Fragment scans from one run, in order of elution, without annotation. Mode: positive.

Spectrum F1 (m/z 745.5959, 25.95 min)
122.0816:1 679.4698:4 679.9696:2 680.4718:1 692.4758:25 692.9782:20 693.4794:9 693.9803:3 743.4958:1 745.5953:100

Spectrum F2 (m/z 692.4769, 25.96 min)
309.2801:2 692.4760:100

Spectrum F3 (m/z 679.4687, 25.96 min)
67.0546:1 69.0702:3 79.0548:1 81.0700:2 83.0857:2 93.0704:1 95.0862:2 97.1014:1 99.0441:1 109.1013:1 121.1016:1 265.2544:1 309.2802:67 310.2837:13 311.2861:1 349.1842:1 353.3075:1 679.4695:100

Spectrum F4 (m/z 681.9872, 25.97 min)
67.0544:2 69.0701:5 81.0701:2 83.0857:3 93.0704:1 95.0859:3 97.1013:2 109.1015:1 121.1018:1 265.2541:1 309.2802:100 310.2834:23 311.2871:3 353.3061:1 393.2105:1 679.4697:71 679.9713:79 680.4730:43

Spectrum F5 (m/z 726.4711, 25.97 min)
692.4773:100 692.9792:78 693.4805:33 693.9828:11 694.4854:3

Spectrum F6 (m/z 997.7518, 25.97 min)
692.4789:7 692.9800:3 997.7559:100

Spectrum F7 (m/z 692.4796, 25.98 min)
309.2804:2 692.4769:100

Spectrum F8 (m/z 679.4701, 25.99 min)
67.0544:1 69.0701:1 81.0703:1 83.0859:1 95.0858:1 97.1019:1 109.1013:1 283.2651:1 309.2802:36 310.2835:7 311.2874:1 679.4697:100

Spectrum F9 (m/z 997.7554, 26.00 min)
641.4537:2 692.4779:4 692.9798:3 997.7555:100

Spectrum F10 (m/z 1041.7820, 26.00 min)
692.4764:6 692.9783:4 693.4798:1 759.5229:2 771.5258:1 1041.7799:100

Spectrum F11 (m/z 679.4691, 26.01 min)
69.0701:1 83.0860:1 283.2641:1 309.2807:19 310.2841:3 679.4700:100

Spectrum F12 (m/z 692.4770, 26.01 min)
309.2804:1 692.4779:100

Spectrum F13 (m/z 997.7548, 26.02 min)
692.4761:3 692.9787:1 715.4976:1 997.7542:100

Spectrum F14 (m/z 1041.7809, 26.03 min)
489.2662:1 679.4698:1 679.9693:1 692.4766:5 692.9778:4 693.4775:1 759.5206:2 760.5230:1 771.5260:1 772.5258:1 1041.7809:100

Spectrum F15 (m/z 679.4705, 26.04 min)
283.2646:1 309.2808:5 310.2843:1 679.4698:100

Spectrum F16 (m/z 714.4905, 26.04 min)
309.2802:1 679.4694:19 679.9710:16 680.4727:7 680.9741:2 681.4767:1 712.0156:1 712.5135:1 714.4904:100

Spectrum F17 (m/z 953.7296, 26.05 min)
714.9939:1 953.7280:100

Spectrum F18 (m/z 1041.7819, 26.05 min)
692.4779:5 692.9785:5 693.4788:1 759.5224:1 771.5222:2 772.5240:1 831.5480:1 1041.7806:100

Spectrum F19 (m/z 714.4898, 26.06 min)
309.2802:1 679.4695:7 679.9712:5 680.4734:2 680.9743:1 714.4905:100

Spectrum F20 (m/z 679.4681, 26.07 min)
283.2647:1 309.2801:2 679.4691:100

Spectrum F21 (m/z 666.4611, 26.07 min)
283.2647:6 309.2805:4 666.4610:100

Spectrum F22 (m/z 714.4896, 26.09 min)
309.2805:2 679.4696:1 679.9714:1 714.4908:100

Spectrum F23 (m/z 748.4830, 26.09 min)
679.4692:3 679.9702:3 680.4734:1 692.9757:1 714.4897:100 714.9915:81 715.4930:38 715.9944:13 716.4985:3 746.5114:1 746.5997:5

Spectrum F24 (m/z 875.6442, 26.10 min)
507.2796:1 714.4897:1 714.9937:1 823.5458:1 873.0908:1 873.1147:1 873.5997:3 873.7023:22 874.1027:3 875.6448:100

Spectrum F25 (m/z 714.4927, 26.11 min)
271.1533:1 309.2806:2 310.2841:1 714.4918:100

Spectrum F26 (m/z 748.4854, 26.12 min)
714.4912:100 714.9927:83 715.4941:37 715.9958:12 716.4982:3 746.5991:2

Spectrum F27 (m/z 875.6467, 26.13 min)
507.2805:1 714.4916:1 873.6027:2 873.7026:22 874.1033:2 875.6454:100

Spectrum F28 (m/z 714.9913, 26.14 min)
271.1528:1 309.2802:1 310.2843:1 714.9929:100

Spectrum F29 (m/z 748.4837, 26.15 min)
714.4902:100 714.9919:85 715.4933:38 715.9949:13 716.4965:3

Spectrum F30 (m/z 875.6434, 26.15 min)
507.2794:1 714.4920:1 873.6024:2 873.7020:28 874.1059:2 875.6450:100

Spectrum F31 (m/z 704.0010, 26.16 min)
67.0546:1 69.0700:4 81.0702:2 83.0858:3 95.0859:2 97.1019:2 109.1020:2 309.2802:84 310.2837:19 311.2868:3 353.3068:1 393.2112:1 701.4827:91 701.5708:4 701.9846:100 702.4860:59 703.9915:1

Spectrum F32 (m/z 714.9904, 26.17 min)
271.1525:1 309.2804:1 310.2835:1 714.9918:100

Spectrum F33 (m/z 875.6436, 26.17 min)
507.2799:1 873.6021:2 873.7015:35 874.1035:2 875.6443:100

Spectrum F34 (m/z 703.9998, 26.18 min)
69.0700:3 81.0702:1 83.0857:2 95.0862:2 97.1019:1 309.2804:60 310.2838:13 311.2865:1 701.4828:91 701.5730:4 701.9846:100 702.4860:58 703.9893:1

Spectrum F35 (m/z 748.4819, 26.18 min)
714.4909:100 714.9927:84 715.4941:37 715.9964:12 716.4955:3 746.5114:1

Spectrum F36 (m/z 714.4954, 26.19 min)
271.1526:1 309.2801:2 310.2838:1 714.4915:100

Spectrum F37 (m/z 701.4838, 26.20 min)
69.0701:1 83.0860:1 283.2648:1 309.2808:15 310.2843:3 701.4828:100

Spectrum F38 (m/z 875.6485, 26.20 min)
507.2807:1 714.4896:1 873.6037:3 873.7023:43 874.1058:3 875.6451:100

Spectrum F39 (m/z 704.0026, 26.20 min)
309.2804:21 310.2839:5 701.4836:92 701.5739:6 701.9853:100 702.4869:59 703.9923:1

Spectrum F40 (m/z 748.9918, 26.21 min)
714.4908:100 714.9927:89 715.4944:39 715.9958:13 716.4986:4

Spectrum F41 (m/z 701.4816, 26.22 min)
283.2650:1 309.2807:7 310.2832:1 701.4828:100

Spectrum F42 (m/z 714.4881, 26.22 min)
271.1530:1 309.2802:2 310.2837:1 714.4911:100

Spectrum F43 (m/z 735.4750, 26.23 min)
309.2805:9 310.2841:2 701.4825:100 701.9844:78 702.4860:36 702.9870:11 703.4900:3 733.5270:5

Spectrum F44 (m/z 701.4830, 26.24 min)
283.2647:1 309.2803:2 310.2845:1 701.4825:100

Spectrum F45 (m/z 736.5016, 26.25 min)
309.2800:1 310.2842:1 701.4832:39 701.9850:35 702.4865:15 702.9886:6 703.4904:1 734.0303:2 734.5258:1 736.5038:100

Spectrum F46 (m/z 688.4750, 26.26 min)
283.2646:7 284.2677:1 309.2812:5 310.2832:1 311.2946:1 620.4360:1 620.9409:1 686.4544:1 686.9491:1 688.4755:100

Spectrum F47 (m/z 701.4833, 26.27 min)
283.2644:1 309.2806:1 701.4829:100

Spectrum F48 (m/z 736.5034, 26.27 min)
309.2811:1 701.4839:11 701.9855:8 702.4866:4 702.9890:1 734.0296:1 736.5045:100

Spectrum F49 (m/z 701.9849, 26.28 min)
309.2804:1 701.9848:100

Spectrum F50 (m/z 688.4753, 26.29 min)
283.2639:2 309.2808:2 311.2950:1 620.4378:1 620.9390:1 686.4534:1 686.9565:1 688.4756:100

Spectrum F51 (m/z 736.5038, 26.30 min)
309.2802:1 701.4835:3 701.9855:2 702.4865:1 736.5045:100

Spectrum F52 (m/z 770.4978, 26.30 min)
701.4838:6 701.9845:5 702.4866:2 714.4885:1 714.9922:2 727.4847:5 728.4870:3 736.5038:100 737.0057:82 737.5076:40 738.0082:14 738.5079:3 754.5020:2 754.7524:3 755.0032:2

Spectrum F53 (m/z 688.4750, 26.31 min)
283.2645:2 309.2801:2 620.4401:2 620.9363:1 686.4519:1 686.9498:1 688.4745:100

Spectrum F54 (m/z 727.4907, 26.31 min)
309.2804:10 310.2851:3 692.4774:7 692.9796:7 693.4819:4 693.9803:1 724.4955:1 724.9932:10 725.2377:12 725.4899:15 725.7413:8 727.4921:100

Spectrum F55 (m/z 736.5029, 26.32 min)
271.1530:1 309.2803:2 310.2837:1 701.4825:1 701.9843:1 736.5044:100

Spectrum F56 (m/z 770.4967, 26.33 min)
701.4853:1 701.9846:1 727.4847:3 728.4883:2 736.5039:100 737.0059:83 737.5073:41 738.0101:14 738.5097:3 754.7518:1 755.0033:1

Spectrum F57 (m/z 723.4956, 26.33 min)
69.0699:1 309.2806:21 310.2834:4 688.4766:2 688.9750:2 689.4798:1 692.4791:3 692.9818:1 693.4803:1 721.4882:1 723.4963:100

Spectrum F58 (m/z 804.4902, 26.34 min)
701.4832:1 701.9865:1 714.4911:1 714.9931:1 736.5041:100 737.0063:85 737.5073:40 738.0088:15 738.5108:4 802.0377:1 802.8870:10

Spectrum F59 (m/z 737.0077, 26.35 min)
271.1531:1 309.2803:2 310.2845:1 737.0066:100

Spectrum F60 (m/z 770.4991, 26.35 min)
727.4829:2 728.4879:1 736.5038:100 737.0054:88 737.5071:42 738.0093:14 738.5110:4

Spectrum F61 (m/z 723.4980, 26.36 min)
67.0538:1 69.0700:1 83.0860:1 93.0705:1 95.0860:1 97.1014:1 109.1021:1 283.2651:1 309.2803:27 310.2838:5 311.2875:1 688.4767:1 688.9797:1 692.4775:1 692.9834:1 723.4965:100

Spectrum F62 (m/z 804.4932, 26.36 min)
714.4879:1 714.9919:1 736.5042:100 737.0058:81 737.5071:39 738.0090:14 738.5107:3 802.8860:9

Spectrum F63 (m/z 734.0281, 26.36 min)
271.1524:15 287.1478:9 309.2803:100 310.2834:26 315.1792:7 463.3394:8 507.3666:8 639.4459:8 683.4735:8 727.4976:8 734.0274:12

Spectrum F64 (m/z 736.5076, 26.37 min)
271.1528:1 309.2805:3 310.2830:1 736.5045:100

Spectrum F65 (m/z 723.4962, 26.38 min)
67.0541:1 69.0703:1 81.0698:1 83.0860:1 283.2638:1 309.2807:26 310.2843:5 311.2868:1 723.4966:100

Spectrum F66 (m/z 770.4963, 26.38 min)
727.4849:1 736.5037:100 737.0054:84 737.5070:40 738.0088:14 738.5095:4

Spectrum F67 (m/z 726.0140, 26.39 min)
69.0701:2 81.0700:1 83.0860:2 95.0860:1 309.2802:40 310.2840:9 311.2859:1 723.4965:83 723.9979:100 724.4995:52

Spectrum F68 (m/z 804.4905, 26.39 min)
736.5040:100 737.0060:87 737.5074:40 738.0089:12 738.5098:3 802.6104:1 802.8865:6

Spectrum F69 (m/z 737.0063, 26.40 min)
271.1531:1 309.2805:2 310.2839:1 737.0066:100

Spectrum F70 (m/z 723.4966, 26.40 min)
69.0705:1 83.0860:1 95.0859:1 97.1017:1 283.2651:1 309.2810:20 310.2841:4 723.4974:100

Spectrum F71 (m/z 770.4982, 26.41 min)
727.4860:1 736.5050:100 737.0069:84 737.5082:40 738.0102:13 738.5111:3

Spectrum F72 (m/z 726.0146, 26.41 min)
69.0701:1 95.0858:1 309.2805:26 310.2844:5 723.4963:88 723.9981:100 724.4999:54

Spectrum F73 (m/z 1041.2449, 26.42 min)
233.0773:2 736.5040:100 737.0059:82 737.5070:37 738.0092:13 738.5119:3

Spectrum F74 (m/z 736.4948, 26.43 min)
271.1527:1 309.2801:3 310.2834:1 736.5032:100

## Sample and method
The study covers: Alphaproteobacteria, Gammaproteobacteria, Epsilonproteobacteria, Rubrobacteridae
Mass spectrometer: maXis
Method: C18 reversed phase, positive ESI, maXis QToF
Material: bacterial cells
Extract: acetone extract of biomass
Data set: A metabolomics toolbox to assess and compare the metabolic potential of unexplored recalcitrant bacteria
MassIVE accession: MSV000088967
